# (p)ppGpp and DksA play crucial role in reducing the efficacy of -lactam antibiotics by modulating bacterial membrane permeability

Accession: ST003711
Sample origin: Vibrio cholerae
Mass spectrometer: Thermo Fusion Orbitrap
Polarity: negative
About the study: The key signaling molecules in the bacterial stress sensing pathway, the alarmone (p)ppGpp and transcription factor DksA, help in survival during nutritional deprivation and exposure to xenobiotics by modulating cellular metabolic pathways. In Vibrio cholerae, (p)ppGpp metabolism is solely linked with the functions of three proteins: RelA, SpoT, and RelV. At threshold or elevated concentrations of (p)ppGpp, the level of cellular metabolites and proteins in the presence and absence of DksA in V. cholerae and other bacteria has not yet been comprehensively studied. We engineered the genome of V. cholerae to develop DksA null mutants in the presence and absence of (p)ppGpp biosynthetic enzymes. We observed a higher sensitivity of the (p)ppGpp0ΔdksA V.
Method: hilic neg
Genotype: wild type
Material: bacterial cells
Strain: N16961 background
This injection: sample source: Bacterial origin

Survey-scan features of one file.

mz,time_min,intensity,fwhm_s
488.4927,2.21,2.3e4,20
802.6708,2.21,2.2e4,25
491.4881,2.21,2.2e4,16
357.9817,2.21,2.2e4,21
782.3406,2.21,2.1e4,23
640.9983,2.21,2.1e4,23
764.6731,2.21,2.1e4,16
802.0054,2.21,2.1e4,27
437.4865,2.21,2.0e4,21
299.9857,2.21,2.0e4,21
199.9702,2.21,2.0e4,23
482.6544,2.21,2.0e4,21
927.0114,2.21,1.9e4,27
926.3454,2.21,1.9e4,28
275.4812,2.21,1.9e4,23
786.3345,2.21,1.8e4,27
944.7619,2.21,1.8e4,16
931.2617,2.21,1.8e4,27
803.3369,2.21,1.8e4,16
606.3286,2.21,1.8e4,25
787.0006,2.21,1.8e4,25
983.3426,2.21,1.7e4,25
836.2596,2.21,1.7e4,14
445.9876,2.21,1.7e4,23
300.9843,2.21,1.7e4,20
513.9958,2.21,1.6e4,23
804.0025,2.21,1.6e4,16
749.0021,2.21,1.6e4,25
353.9875,2.21,1.6e4,20
405.9922,2.21,1.6e4,18
305.9769,2.21,1.5e4,21
446.6532,2.21,1.5e4,21
588.6611,2.21,1.5e4,20
146.9668,2.21,1.5e4,27
518.6553,2.21,1.4e4,18
700.3124,2.21,1.4e4,27
639.6671,2.21,1.4e4,23
870.6798,2.21,1.3e4,18
819.0077,2.21,1.3e4,28
694.3347,2.21,1.2e4,11
621.9994,2.21,1.2e4,20
661.9948,2.21,1.1e4,28
519.9868,2.21,1.1e4,23
606.9947,2.21,1.1e4,25
542.4946,2.21,1.0e4,14
769.3324,2.21,1.0e4,18
763.3413,2.21,9.6e3,18
568.9967,2.21,8.7e3,16
487.4942,2.21,8.2e3,12
96.9874,2.24,4.1e4,23
783.0062,2.24,3.5e4,27
731.3347,2.24,2.7e4,23
942.0160,2.24,2.3e4,23
127.0156,2.24,1.3e4,11
840.2524,2.24,1.3e4,12
365.2465,2.24,1.2e4,34
129.0192,2.27,3.3e4,11
131.0348,2.27,3.1e4,25
164.8387,2.27,3.1e4,20
158.0822,2.27,2.7e4,21
159.0662,2.27,1.9e4,20
215.1289,2.27,1.4e4,7
190.0179,2.30,5.3e4,7
128.0352,2.30,4.8e4,21
102.0195,2.30,3.7e4,20
88.0038,2.30,3.5e4,14
173.0818,2.30,3.1e4,12
142.0508,2.30,3.1e4,20
103.0399,2.30,2.7e4,11
717.4717,2.30,2.7e4,7
269.2124,2.30,2.6e4,76
144.0665,2.30,2.1e4,20
128.8920,2.30,2.1e4,11
112.0402,2.30,1.9e4,7
71.0137,2.30,1.9e4,48
137.0243,2.30,1.6e4,30
171.0662,2.30,1.2e4,20
159.1025,2.30,1.1e4,37
112.9991,2.30,1.0e4,18
171.0774,2.30,8.8e3,27
157.0505,2.30,8.7e3,16
113.0606,2.30,8.3e3,32
188.0564,2.30,7.5e3,12
115.9206,2.33,4.7e4,5
194.9059,2.33,4.6e4,5
171.1026,2.33,4.3e4,113
112.9854,2.33,4.1e4,51
157.0869,2.33,3.9e4,67
222.9681,2.33,3.2e4,11
166.8348,2.33,3.1e4,11
267.0734,2.33,2.9e4,9
245.0603,2.33,2.7e4,9
300.1930,2.33,2.6e4,16
186.8284,2.33,2.6e4,12
420.2506,2.33,2.5e4,21
166.8366,2.33,2.3e4,9
130.8890,2.33,2.0e4,12
131.0712,2.33,1.9e4,20
199.0724,2.33,1.9e4,7
166.9836,2.33,1.8e4,16
141.0191,2.33,1.8e4,9
145.0869,2.33,1.7e4,23
336.1697,2.33,1.7e4,11
361.0689,2.33,1.6e4,7
293.0548,2.33,1.6e4,7
265.1326,2.33,1.5e4,7
159.0298,2.33,1.4e4,14
282.2521,2.33,1.4e4,152
168.8319,2.33,1.3e4,9
158.0457,2.33,1.2e4,12
238.0489,2.33,1.2e4,9
297.2437,2.33,1.1e4,193
202.9605,2.33,1.1e4,9
158.8466,2.33,1.0e4,39
161.8422,2.33,1.0e4,12
240.0646,2.33,1.0e4,32
213.1860,2.33,1.0e4,126
160.8436,2.33,8.9e3,35
141.0920,2.33,8.4e3,195
110.0246,2.33,7.3e3,43
163.8394,2.33,7.3e3,16
219.0511,2.33,6.8e3,7
262.0393,2.33,6.7e3,9
183.1026,2.33,6.1e3,50
408.6268,2.35,5.2e4,14
406.6296,2.35,5.1e4,39
480.5621,2.35,4.5e4,30
336.6915,2.35,4.3e4,30
151.0611,2.35,4.1e4,12
98.0246,2.35,3.8e4,66
484.5567,2.35,3.6e4,14
556.4920,2.35,3.2e4,12
410.6240,2.35,3.0e4,14
685.1742,2.35,2.6e4,7
242.7904,2.35,2.6e4,39
170.0238,2.35,2.6e4,12
554.4947,2.35,2.5e4,14
83.0249,2.35,2.5e4,238
486.5540,2.35,2.1e4,20
262.7589,2.35,1.8e4,35
136.8928,2.35,1.8e4,21
560.4866,2.35,1.7e4,11
244.7875,2.35,1.3e4,37
121.9439,2.35,1.2e4,9
231.0446,2.35,1.1e4,11
673.4634,2.35,1.1e4,35
138.8899,2.35,9.0e3,12
544.5126,2.35,9.0e3,37
199.1340,2.35,8.1e3,46
157.9081,2.35,7.9e3,7
118.9268,2.35,7.7e3,34
316.7230,2.38,4.9e4,39
110.9756,2.38,4.8e4,9
482.5594,2.38,4.8e4,14
205.9861,2.38,4.4e4,9
283.0128,2.38,4.1e4,7
197.9543,2.38,4.1e4,9
78.0347,2.38,3.8e4,11
318.7202,2.38,3.8e4,41
434.0044,2.38,3.7e4,28
284.8635,2.38,3.2e4,7
558.4893,2.38,3.2e4,12
282.8664,2.38,3.1e4,9
179.9833,2.38,3.1e4,7
119.9469,2.38,3.1e4,9
80.9650,2.38,3.1e4,9
314.7259,2.38,2.9e4,41
436.0015,2.38,2.9e4,14
404.6324,2.38,2.7e4,14
221.9501,2.38,2.6e4,9
117.9285,2.38,2.6e4,14
466.5853,2.38,2.4e4,37
540.5181,2.38,2.4e4,12
123.0216,2.38,2.4e4,9
390.6555,2.38,2.4e4,37
630.4248,2.38,2.3e4,14
464.5881,2.38,2.3e4,14
509.9341,2.38,2.1e4,30
392.6528,2.38,2.0e4,39
542.5153,2.38,1.9e4,12
632.4220,2.38,1.9e4,28
507.9370,2.38,1.8e4,11
704.3573,2.38,1.8e4,11
708.3521,2.38,1.7e4,12
538.5207,2.38,1.6e4,37
478.5650,2.38,1.6e4,14
468.5826,2.38,1.6e4,12
690.3805,2.38,1.6e4,11
204.0279,2.38,1.5e4,9
616.4479,2.38,1.4e4,39
454.1017,2.38,1.4e4,9
688.3836,2.38,1.4e4,11
628.4275,2.38,1.3e4,28
456.0988,2.38,1.2e4,9
412.6216,2.38,1.2e4,27
634.4194,2.38,1.2e4,37
394.6502,2.38,1.2e4,14
988.1085,2.38,1.1e4,12
388.6584,2.38,1.1e4,14
462.5913,2.38,1.0e4,7
618.4452,2.38,9.8e3,37
300.7490,2.38,9.7e3,37
284.0626,2.38,9.5e3,9
612.4535,2.38,9.2e3,37
94.0297,2.38,9.0e3,7
552.4977,2.38,8.9e3,27
171.0429,2.38,8.3e3,9
686.3865,2.38,8.2e3,37
470.5798,2.38,8.1e3,35
702.3604,2.38,7.3e3,9
186.0771,2.38,7.2e3,21
93.0344,2.38,6.3e3,23
881.5946,2.38,5.0e3,11
240.9240,2.41,2.1e4,11
320.7175,2.41,1.3e4,37
114.9339,2.41,1.2e4,9
581.8697,2.41,9.3e3,27
990.1056,2.41,9.2e3,35
190.0122,2.41,9.0e3,7
181.9804,2.41,8.7e3,7
172.0209,2.41,8.2e3,9
154.8686,2.41,6.3e3,9
153.8685,2.44,5.0e4,16
266.9226,2.44,4.4e4,9
322.8676,2.44,3.9e4,23
268.9197,2.44,3.2e4,23
306.0581,2.44,3.2e4,7
306.8934,2.44,2.4e4,7
166.8605,2.44,1.9e4,12
286.9254,2.44,1.8e4,7
168.8575,2.44,1.7e4,14
286.8911,2.44,1.6e4,21
288.9224,2.44,1.6e4,7
583.8670,2.44,1.5e4,27
234.9566,2.44,1.2e4,20
244.9406,2.44,1.2e4,7
585.8641,2.44,9.3e3,28
731.7321,2.44,8.2e3,23
209.8535,2.44,6.5e3,20
298.7519,2.44,6.5e3,14
116.0797,2.44,5.1e3,9
155.8655,2.47,3.2e4,14
136.0281,2.47,2.7e4,23
161.0454,2.47,2.7e4,28
221.0667,2.47,2.6e4,23
99.0450,2.47,9.6e3,20
184.0615,2.47,8.4e3,11
181.0272,2.47,8.0e3,7
324.8652,2.47,6.8e3,18
156.8658,2.47,6.4e3,11
636.4165,2.47,6.2e3,34
217.0031,2.50,4.8e4,39
290.0645,2.50,2.8e4,7
213.1245,2.50,2.7e4,12
218.9832,2.50,2.3e4,7
87.0450,2.50,2.1e4,20
377.0841,2.50,1.9e4,7
281.0880,2.50,1.8e4,21
326.0994,2.50,1.1e4,32
201.0255,2.50,1.1e4,39
192.9586,2.50,6.8e3,18
199.8050,2.53,4.5e4,21
480.1124,2.53,4.3e4,11
422.1068,2.53,4.0e4,9
239.9875,2.53,3.6e4,11
230.9395,2.53,3.5e4,7
156.0068,2.53,3.0e4,9
255.9615,2.53,2.9e4,7
291.0486,2.53,2.3e4,9
214.9655,2.53,2.0e4,7
233.0083,2.53,1.8e4,18
112.0167,2.53,1.8e4,11
127.0148,2.53,1.6e4,11
303.0835,2.53,1.6e4,21
232.9755,2.53,1.5e4,35
329.0045,2.53,1.4e4,7
325.0924,2.53,1.4e4,32
376.8076,2.53,1.3e4,7
201.8020,2.53,1.0e4,41
341.0116,2.53,7.7e3,7
213.8892,2.56,3.1e4,9
215.8863,2.56,2.0e4,9
232.1191,2.56,1.1e4,20
134.8660,2.56,7.6e3,39
158.9950,2.56,6.9e3,37
124.0402,2.56,5.5e3,7
164.9538,2.59,3.8e4,9
172.9857,2.59,3.7e4,9
146.9829,2.59,3.3e4,11
125.0009,2.59,2.1e4,9
234.9759,2.59,1.4e4,39
312.8194,2.59,1.3e4,9
310.8223,2.59,1.3e4,9
336.9516,2.59,1.2e4,7
414.1269,2.59,1.2e4,9
188.0928,2.59,1.1e4,7
148.9800,2.59,1.1e4,9
187.0419,2.59,1.1e4,7
384.7549,2.59,8.0e3,7
263.0190,2.62,3.4e4,11
92.0252,2.62,2.9e4,23
356.1214,2.62,2.9e4,11
333.0941,2.62,2.4e4,11
403.0431,2.62,1.6e4,9
422.0722,2.62,1.6e4,28
227.1038,2.62,1.5e4,7
289.0680,2.62,1.4e4,21
386.7522,2.62,1.3e4,9
225.0630,2.62,1.1e4,11
261.8926,2.62,9.4e3,32
609.9962,2.62,9.3e3,20
508.6891,2.62,7.1e3,7
221.8425,2.62,6.9e3,34
190.8611,2.62,6.6e3,35
236.9714,2.62,5.8e3,27
210.9608,2.65,2.3e4,21
185.1183,2.65,1.4e4,76
292.9254,2.65,7.9e3,20
247.0450,2.65,7.7e3,11
168.0335,2.65,7.4e3,23
506.6916,2.65,7.0e3,18
253.8270,2.65,6.1e3,18
673.9650,2.65,5.8e3,30
435.0079,2.65,5.5e3,23
283.7862,2.65,5.5e3,34
266.0897,2.68,5.2e4,25
436.3435,2.68,4.9e4,9
306.0581,2.68,4.3e4,12
118.9181,2.68,4.2e4,44
230.1034,2.68,2.8e4,9
329.0853,2.68,2.0e4,18
192.9898,2.68,1.9e4,21
218.9927,2.68,1.8e4,20
251.0787,2.68,1.8e4,25
330.2037,2.68,1.7e4,12
426.3147,2.68,1.6e4,7
607.9992,2.68,1.4e4,20
309.0258,2.68,1.1e4,11
360.9983,2.68,7.9e3,9
600.4744,2.68,6.5e3,21
432.7590,2.68,6.3e3,14
172.9470,2.68,6.0e3,11
95.0249,2.68,5.9e3,92
171.9468,2.71,4.5e4,16
398.0277,2.71,3.5e4,30
231.0446,2.71,3.0e4,9
215.1402,2.71,2.9e4,7
162.0420,2.71,2.6e4,20
162.8421,2.71,1.7e4,23
112.9878,2.71,1.3e4,80
400.0251,2.71,1.2e4,27
185.0568,2.71,1.2e4,12
685.1740,2.71,9.4e3,12
256.8222,2.71,8.5e3,23
547.8903,2.71,7.6e3,23
361.7133,2.71,7.5e3,34
984.1138,2.71,7.1e3,20
263.8896,2.71,6.8e3,25
545.8932,2.71,5.9e3,11
123.9019,2.71,5.7e3,27
437.9992,2.71,5.6e3,9
259.8163,2.74,3.0e4,35
387.0908,2.74,2.1e4,14
227.0329,2.74,1.4e4,21
185.1547,2.74,1.0e4,167
222.9681,2.74,9.1e3,16
100.9334,2.74,8.9e3,21
132.0123,2.74,7.9e3,12
166.8349,2.74,7.4e3,20
187.0193,2.74,7.3e3,20
257.2399,2.74,6.6e3,144
250.9486,2.74,5.5e3,11
286.1774,2.77,2.5e4,11
339.2001,2.77,2.1e4,14
408.0565,2.77,2.0e4,14
201.1133,2.77,1.3e4,35
219.8454,2.77,1.1e4,35
986.1110,2.77,9.9e3,37
303.0635,2.77,7.9e3,16
143.9784,2.77,7.5e3,37
507.5812,2.77,7.3e3,30
112.9991,2.77,7.3e3,124
382.0538,2.77,6.6e3,12
167.8366,2.77,5.6e3,7
374.2388,2.80,2.8e4,11
91.0035,2.80,2.8e4,18
120.9276,2.80,2.3e4,23
151.0260,2.80,2.1e4,23
266.7962,2.80,1.1e4,14
290.8405,2.80,1.0e4,18
227.0050,2.80,5.9e3,21
421.2543,2.80,5.4e3,12
310.8982,2.80,5.0e3,11
421.9586,2.83,5.1e4,9
384.2677,2.83,4.6e4,9
350.0232,2.83,4.2e4,9
423.9559,2.83,4.1e4,9
405.3125,2.83,3.9e4,9
497.8884,2.83,3.0e4,7
372.0704,2.83,2.9e4,7
